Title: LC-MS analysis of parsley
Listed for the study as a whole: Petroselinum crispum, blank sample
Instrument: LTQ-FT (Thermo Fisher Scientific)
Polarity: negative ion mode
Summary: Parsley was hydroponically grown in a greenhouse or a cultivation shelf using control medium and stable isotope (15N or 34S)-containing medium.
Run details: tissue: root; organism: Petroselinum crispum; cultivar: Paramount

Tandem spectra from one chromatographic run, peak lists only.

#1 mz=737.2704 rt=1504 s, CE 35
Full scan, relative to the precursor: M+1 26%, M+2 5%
strong (>30%): 397.2208
medium (5-30%): 566.8665 657.1738 718.1379 719.4135
weak (<5%): 455.1926 580.1405

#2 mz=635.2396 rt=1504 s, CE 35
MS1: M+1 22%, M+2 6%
strong (>30%): 295.2480
weak (<5%): 459.3879 545.1371 605.3726

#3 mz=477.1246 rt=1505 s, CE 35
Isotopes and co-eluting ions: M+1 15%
strong (>30%): 277.0749 301.1443 319.1341 337.2063 459.2573
medium (5-30%): 138.9115 157.0211 160.9707 174.9803 217.0203 287.0542 384.2767 417.2835 427.1595

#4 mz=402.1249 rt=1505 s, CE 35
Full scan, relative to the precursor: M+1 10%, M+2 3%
strong (>30%): 286.9958 357.0196 383.3248
medium (5-30%): 154.0279 196.9758 199.0376 229.0642 257.2747 304.9240 323.3032 345.0275 359.2122 371.9562 385.1093

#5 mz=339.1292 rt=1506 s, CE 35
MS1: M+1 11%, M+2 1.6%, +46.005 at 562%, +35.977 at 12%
strong (>30%): 207.1390
medium (5-30%): 161.0466

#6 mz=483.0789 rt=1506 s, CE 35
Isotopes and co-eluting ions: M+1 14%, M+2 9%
strong (>30%): 373.2812 417.2553 439.2048
medium (5-30%): 199.1441 287.1701 329.1697 353.1594 355.1856 361.2697 372.1843 405.1749 416.1722 438.4286 465.2169

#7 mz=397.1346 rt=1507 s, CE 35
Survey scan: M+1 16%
strong (>30%): 174.9721 221.2081 321.1472 337.1248 379.1866
medium (5-30%): 112.9973 128.9830 157.0247 158.8859 161.1066 335.2540 353.2661 361.1316

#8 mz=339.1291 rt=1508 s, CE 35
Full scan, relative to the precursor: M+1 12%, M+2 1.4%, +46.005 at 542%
strong (>30%): 207.0696
medium (5-30%): 161.0546

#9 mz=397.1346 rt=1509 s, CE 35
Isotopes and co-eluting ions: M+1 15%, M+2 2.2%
strong (>30%): 174.8958 221.0909 337.2302 379.1983
medium (5-30%): 112.9926 143.1248 157.0005 161.0705 217.1222 279.1147 321.2116 335.2416 360.9690
weak (<5%): 365.0844

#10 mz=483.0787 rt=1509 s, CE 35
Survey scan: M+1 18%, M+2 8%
strong (>30%): 373.2039 417.2586 439.1823
medium (5-30%): 199.0273 233.0338 287.1068 361.1631 372.3438 399.2212 404.4503 405.1773 421.2093 438.2784 465.2056

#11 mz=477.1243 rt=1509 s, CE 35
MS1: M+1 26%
strong (>30%): 277.0533 319.1524 337.1907 459.1419
medium (5-30%): 156.9700 160.9722 201.0914 217.0027 259.0352 287.1029 301.0527 383.1308 417.2110 433.2372

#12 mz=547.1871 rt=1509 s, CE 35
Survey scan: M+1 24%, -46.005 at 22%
strong (>30%): 455.2144 501.3254
medium (5-30%): 529.1478
